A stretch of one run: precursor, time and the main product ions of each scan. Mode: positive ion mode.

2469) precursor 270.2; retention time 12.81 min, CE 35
mz = { 252.9 };
intensity = { 100 };

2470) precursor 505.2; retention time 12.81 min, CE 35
mz = { 252.9, 414.9, 163.0, 325.2, 487.2, 199.2, 217.3, 216.6, 241.1 };
intensity = { 100, 16, 7, 5, 4, 3, 2, 2, 2 };

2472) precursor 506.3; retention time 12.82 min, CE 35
mz = { 488.2, 254.0, 253.1, 359.3, 416.2, 315.2, 441.6, 325.1, 363.5, 417.2, 163.2, 377.2, 217.1, 415.4, 164.1, 459.9, 344.0, 389.2 };
intensity = { 100, 53, 46, 41, 25, 18, 14, 12, 11, 10, 10, 8, 7, 7, 6, 6, 6, 6 };

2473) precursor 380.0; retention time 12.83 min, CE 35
mz = { 312.0, 311.4 };
intensity = { 100, 8 };

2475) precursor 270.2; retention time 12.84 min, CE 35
mz = { 252.9 };
intensity = { 100 };

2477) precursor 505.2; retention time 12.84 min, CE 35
mz = { 253.1, 414.9, 252.5, 307.1, 163.1, 483.5, 450.7, 437.9, 413.3, 484.8, 216.8, 376.1, 302.4, 145.3, 371.1, 343.0, 210.3, 328.1 };
intensity = { 100, 21, 17, 7, 6, 6, 5, 4, 4, 4, 3, 3, 3, 3, 3, 3, 2, 2 };

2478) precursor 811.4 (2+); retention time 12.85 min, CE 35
mz = { 736.7, 680.4, 737.5, 679.8, 722.8, 788.4, 1165.5, 1164.5, 666.0, 1065.6, 787.8, 1222.6, 1066.5, 801.7, 727.8, 794.1, 1221.6, 793.4 };
intensity = { 100, 38, 28, 18, 18, 17, 15, 12, 12, 6, 6, 6, 5, 5, 5, 5, 4, 4 };

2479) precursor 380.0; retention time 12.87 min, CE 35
mz = { 312.0 };
intensity = { 100 };

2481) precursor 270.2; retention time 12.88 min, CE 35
mz = { 253.0 };
intensity = { 100 };

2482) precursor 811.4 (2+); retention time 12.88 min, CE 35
mz = { 736.7, 680.5, 737.5, 1164.5, 679.8, 788.2, 1165.6, 722.6, 666.1, 793.6, 1222.5, 1065.5, 723.4, 1221.5, 1066.6, 994.4, 1166.6, 789.1 };
intensity = { 100, 39, 20, 17, 15, 15, 12, 10, 9, 7, 6, 5, 5, 4, 4, 4, 4, 4 };

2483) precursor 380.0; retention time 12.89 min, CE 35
mz = { 312.0 };
intensity = { 100 };

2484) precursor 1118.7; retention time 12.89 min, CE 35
mz = { 701.8, 763.5, 1100.3, 872.1 };
intensity = { 100, 83, 73, 49 };

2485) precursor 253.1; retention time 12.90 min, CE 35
mz = { 163.0, 145.0, 199.1, 217.0, 169.0, 235.2, 208.3, 91.1, 151.2, 127.1, 85.2, 212.1, 157.2, 197.2, 244.3, 207.2, 236.2, 211.1 };
intensity = { 100, 30, 27, 21, 18, 17, 14, 12, 10, 9, 8, 8, 5, 5, 4, 4, 4, 4 };

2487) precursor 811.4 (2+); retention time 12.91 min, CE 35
mz = { 736.6, 680.1, 1164.5, 737.4, 788.1, 666.1, 722.7, 1165.6, 681.0, 793.2, 1065.5, 1221.5, 794.1, 788.9, 1222.6, 1066.5, 728.2, 801.8 };
intensity = { 100, 47, 16, 16, 16, 14, 11, 9, 9, 7, 6, 5, 5, 5, 4, 4, 4, 4 };

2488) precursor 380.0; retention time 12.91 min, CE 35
mz = { 311.9 };
intensity = { 100 };

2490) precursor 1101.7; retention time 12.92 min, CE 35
mz = { 665.2, 647.3, 1083.6, 1043.6, 485.3, 607.4, 892.3, 891.4, 339.2, 486.2, 970.5, 988.4, 504.3, 1073.6, 357.1, 745.3, 834.3, 730.3 };
intensity = { 100, 32, 32, 18, 18, 10, 8, 8, 7, 6, 5, 4, 4, 4, 3, 3, 3, 3 };

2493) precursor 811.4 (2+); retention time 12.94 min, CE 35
mz = { 737.0, 680.6, 736.3, 788.5, 679.8, 1165.6, 666.2, 722.8, 1164.6, 728.0, 794.0, 1222.6, 1221.7, 1166.7, 1066.6, 1065.5, 793.2, 802.1 };
intensity = { 100, 48, 27, 21, 18, 16, 15, 12, 11, 8, 8, 7, 6, 6, 6, 5, 5, 4 };

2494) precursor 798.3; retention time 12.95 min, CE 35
mz = { 775.4, 762.8, 553.8, 481.8, 448.6, 341.5 };
intensity = { 100, 72, 60, 55, 43, 28 };

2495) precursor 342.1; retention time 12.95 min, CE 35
mz = { 180.1, 274.1 };
intensity = { 100, 2 };

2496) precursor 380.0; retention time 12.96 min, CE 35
mz = { 312.0, 311.3 };
intensity = { 100, 8 };

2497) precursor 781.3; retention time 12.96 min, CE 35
mz = { 698.1, 385.5, 619.0, 517.3, 405.8, 763.7, 762.9, 562.0, 737.0, 738.3, 404.0, 646.0, 764.4, 479.1, 608.5, 364.9, 285.3 };
intensity = { 100, 48, 46, 43, 38, 36, 36, 31, 29, 21, 20, 16, 10, 9, 9, 5, 4 };

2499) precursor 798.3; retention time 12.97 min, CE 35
mz = { 624.0, 716.5, 762.6, 780.4, 402.5, 416.8, 628.9, 464.4, 774.3, 779.3, 341.1, 609.0, 405.8, 685.3, 683.6, 548.3 };
intensity = { 100, 98, 62, 59, 57, 51, 46, 44, 40, 36, 36, 30, 23, 18, 16, 11 };

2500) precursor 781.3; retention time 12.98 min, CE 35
mz = { 698.4, 697.7, 610.2, 619.2, 738.7, 766.8, 681.2, 553.0, 690.8, 367.1, 417.0, 663.7, 439.7, 653.9, 628.5, 466.9 };
intensity = { 100, 90, 70, 45, 44, 39, 35, 27, 23, 21, 20, 19, 17, 8, 5, 5 };

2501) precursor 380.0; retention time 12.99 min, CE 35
mz = { 311.9 };
intensity = { 100 };

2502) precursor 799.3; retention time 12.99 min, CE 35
mz = { 516.1, 628.8, 666.0, 769.0, 279.4, 637.3, 753.1 };
intensity = { 100, 44, 40, 29, 20, 14, 13 };

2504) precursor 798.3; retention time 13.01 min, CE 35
mz = { 609.6, 648.8, 631.6, 448.6, 781.3, 341.3 };
intensity = { 100, 84, 47, 44, 28, 20 };

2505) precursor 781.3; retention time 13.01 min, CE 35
mz = { 679.5, 763.0, 698.6, 309.4, 619.0, 494.3, 601.3, 308.4, 697.4, 681.9, 302.4, 599.3, 764.2, 668.2, 285.0, 511.4, 492.5 };
intensity = { 100, 98, 79, 75, 68, 63, 51, 48, 42, 40, 35, 35, 31, 22, 19, 12, 9 };

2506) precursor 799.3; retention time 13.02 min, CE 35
mz = { 410.3, 650.1, 607.7, 700.3, 637.1 };
intensity = { 100, 71, 65, 59, 44 };

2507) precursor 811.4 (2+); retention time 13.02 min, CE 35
mz = { 736.8, 680.2, 737.5, 1165.6, 788.3, 722.9, 681.0, 666.2, 1164.6, 794.1, 1222.6, 793.2, 1065.4, 1066.5, 1221.7, 728.2, 788.9, 995.4 };
intensity = { 100, 47, 19, 18, 16, 15, 11, 11, 10, 6, 6, 6, 5, 5, 5, 4, 4, 4 };

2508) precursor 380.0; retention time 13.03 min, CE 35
mz = { 312.0, 311.4 };
intensity = { 100, 9 };

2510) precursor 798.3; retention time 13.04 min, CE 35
mz = { 610.4, 736.2, 609.3, 780.3, 567.5 };
intensity = { 100, 65, 62, 50, 34 };

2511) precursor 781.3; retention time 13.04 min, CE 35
mz = { 697.1, 714.4, 618.9, 543.7, 763.0, 419.1, 398.1, 358.0, 698.2 };
intensity = { 100, 71, 71, 55, 51, 43, 33, 30, 11 };

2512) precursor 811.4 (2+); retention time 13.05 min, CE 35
mz = { 736.7, 680.5, 737.5, 679.8, 788.2, 722.8, 666.1, 1164.5, 1165.6, 793.5, 1222.6, 789.0, 1065.4, 1066.5, 1166.6, 1221.6, 723.6, 727.7 };
intensity = { 100, 42, 23, 19, 17, 14, 13, 13, 12, 10, 6, 6, 5, 5, 5, 5, 4, 4 };

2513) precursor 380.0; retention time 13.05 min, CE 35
mz = { 311.9 };
intensity = { 100 };

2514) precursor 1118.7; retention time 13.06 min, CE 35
mz = { 792.5, 1013.8, 762.0, 990.4, 877.9 };
intensity = { 100, 86, 80, 62, 41 };

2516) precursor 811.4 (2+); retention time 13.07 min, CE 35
mz = { 736.8, 680.2, 737.6, 680.9, 1165.6, 788.3, 722.8, 666.2, 789.1, 1164.5, 1222.6, 728.1, 802.2, 793.3, 1066.6, 1065.4, 1223.6, 666.9 };
intensity = { 100, 43, 24, 19, 18, 17, 12, 11, 10, 10, 9, 9, 8, 8, 7, 6, 6, 6 };

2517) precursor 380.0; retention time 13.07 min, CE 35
mz = { 312.0 };
intensity = { 100 };

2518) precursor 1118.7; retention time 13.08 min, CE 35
mz = { 962.1 };
intensity = { 100 };

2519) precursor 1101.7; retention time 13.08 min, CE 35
mz = { 665.2, 1083.5, 647.3, 485.3, 1043.4, 607.3, 486.3, 891.6, 892.4, 504.4, 339.2, 970.5, 391.1, 859.4, 745.2, 372.1, 632.4, 873.6 };
intensity = { 100, 27, 21, 15, 14, 7, 6, 6, 5, 5, 4, 3, 3, 3, 3, 3, 3, 2 };

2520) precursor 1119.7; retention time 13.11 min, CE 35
mz = { 1091.5, 1101.7, 634.2, 877.4, 1092.7 };
intensity = { 100, 98, 69, 64, 58 };

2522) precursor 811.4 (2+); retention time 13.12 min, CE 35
mz = { 736.7, 680.3, 737.5, 1165.6, 788.3, 722.8, 666.4, 794.1, 1222.6, 1066.6, 1164.7, 789.0, 728.2, 723.5, 1166.5, 667.1, 1065.5, 793.3 };
intensity = { 100, 64, 33, 21, 17, 12, 11, 10, 9, 8, 8, 8, 6, 5, 5, 5, 4, 4 };

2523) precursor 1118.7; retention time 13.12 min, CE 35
mz = { 1005.0, 1091.6 };
intensity = { 100, 52 };

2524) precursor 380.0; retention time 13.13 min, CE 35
mz = { 312.0 };
intensity = { 100 };

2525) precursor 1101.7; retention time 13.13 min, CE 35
mz = { 665.3, 647.4, 1083.5, 1043.4, 485.3, 607.3, 891.4, 632.3, 892.3, 339.3, 486.2, 970.5, 619.3, 504.3, 357.3, 514.3, 988.5, 637.4 };
intensity = { 100, 31, 28, 24, 15, 10, 9, 7, 7, 6, 6, 6, 4, 3, 3, 3, 3, 3 };

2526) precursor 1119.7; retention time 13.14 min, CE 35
mz = { 702.5, 572.2, 763.9, 860.5, 1006.6 };
intensity = { 100, 85, 46, 41, 30 };

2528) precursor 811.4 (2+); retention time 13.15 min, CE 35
mz = { 737.0, 680.2, 736.3, 788.2, 1165.6, 666.1, 1164.6, 681.0, 722.8, 1066.5, 793.2, 788.9, 1065.5, 1221.6, 1166.6, 1222.6, 667.0, 728.1 };
intensity = { 100, 52, 35, 21, 18, 14, 13, 13, 12, 9, 8, 6, 6, 6, 6, 5, 5, 5 };

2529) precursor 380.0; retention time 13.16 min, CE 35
mz = { 312.0 };
intensity = { 100 };

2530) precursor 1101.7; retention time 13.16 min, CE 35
mz = { 665.3, 647.3, 1083.7, 485.3, 1043.5, 486.4, 607.3, 892.4, 891.4, 339.3, 970.5, 504.3, 637.4, 391.3, 1083.1, 745.3, 988.5, 514.4 };
intensity = { 100, 32, 29, 22, 15, 8, 8, 7, 5, 4, 4, 4, 3, 3, 3, 3, 3, 3 };

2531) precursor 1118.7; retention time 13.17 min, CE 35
mz = { 979.4, 1008.9, 686.3, 808.7 };
intensity = { 100, 62, 25, 15 };

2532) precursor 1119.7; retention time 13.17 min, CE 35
mz = { 806.1, 665.4, 729.1 };
intensity = { 100, 74, 63 };

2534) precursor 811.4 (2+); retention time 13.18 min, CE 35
mz = { 737.0, 736.4, 680.5, 679.8, 788.6, 1164.6, 722.7, 1165.6, 666.1, 787.9, 728.0, 1065.5, 1221.6, 1222.5, 794.0, 801.7, 793.1, 1066.5 };
intensity = { 100, 54, 52, 24, 17, 16, 16, 15, 14, 12, 11, 8, 8, 7, 7, 6, 6, 6 };

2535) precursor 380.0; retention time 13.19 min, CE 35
mz = { 312.0, 311.3 };
intensity = { 100, 9 };

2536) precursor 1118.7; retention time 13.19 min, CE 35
mz = { 648.2 };
intensity = { 100 };

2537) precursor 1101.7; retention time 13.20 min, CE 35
mz = { 665.3, 1083.6, 647.3, 485.3, 1043.5, 607.2, 891.4, 486.3, 892.5, 970.5, 1073.4, 632.3, 598.3, 339.4, 504.3, 391.3, 988.4, 514.2 };
intensity = { 100, 25, 24, 17, 14, 9, 7, 6, 5, 5, 4, 4, 4, 4, 4, 3, 3, 3 };

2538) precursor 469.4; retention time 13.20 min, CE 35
mz = { 451.3, 413.2, 461.5, 412.3, 449.6, 393.8, 355.9, 462.8, 301.2, 370.3, 428.0, 307.1, 379.4, 325.4, 424.9, 440.0, 452.2, 265.3 };
intensity = { 100, 32, 32, 22, 20, 19, 19, 17, 17, 17, 16, 14, 14, 14, 11, 11, 11, 10 };

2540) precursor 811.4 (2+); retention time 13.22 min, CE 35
mz = { 736.7, 680.1, 737.4, 788.2, 1165.6, 681.0, 1164.5, 723.1, 793.6, 666.6, 1065.5, 1222.6, 665.8, 1221.7, 788.9, 1066.5, 801.7, 722.3 };
intensity = { 100, 45, 20, 18, 15, 13, 12, 11, 10, 8, 7, 6, 6, 6, 5, 5, 4, 3 };

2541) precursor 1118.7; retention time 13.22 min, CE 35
mz = { 1074.8 };
intensity = { 100 };

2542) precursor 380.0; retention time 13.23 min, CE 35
mz = { 312.0 };
intensity = { 100 };

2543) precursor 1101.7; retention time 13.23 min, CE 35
mz = { 665.3, 647.3, 1083.6, 1043.5, 485.3, 607.4, 891.4, 486.3, 892.4, 339.2, 970.5, 504.2, 988.4, 745.3, 834.4, 391.3, 536.3, 514.2 };
intensity = { 100, 32, 27, 18, 17, 11, 7, 6, 5, 5, 5, 5, 4, 4, 3, 3, 2, 2 };

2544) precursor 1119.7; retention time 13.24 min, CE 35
mz = { 811.1, 566.4, 845.3, 1101.5 };
intensity = { 100, 47, 15, 13 };

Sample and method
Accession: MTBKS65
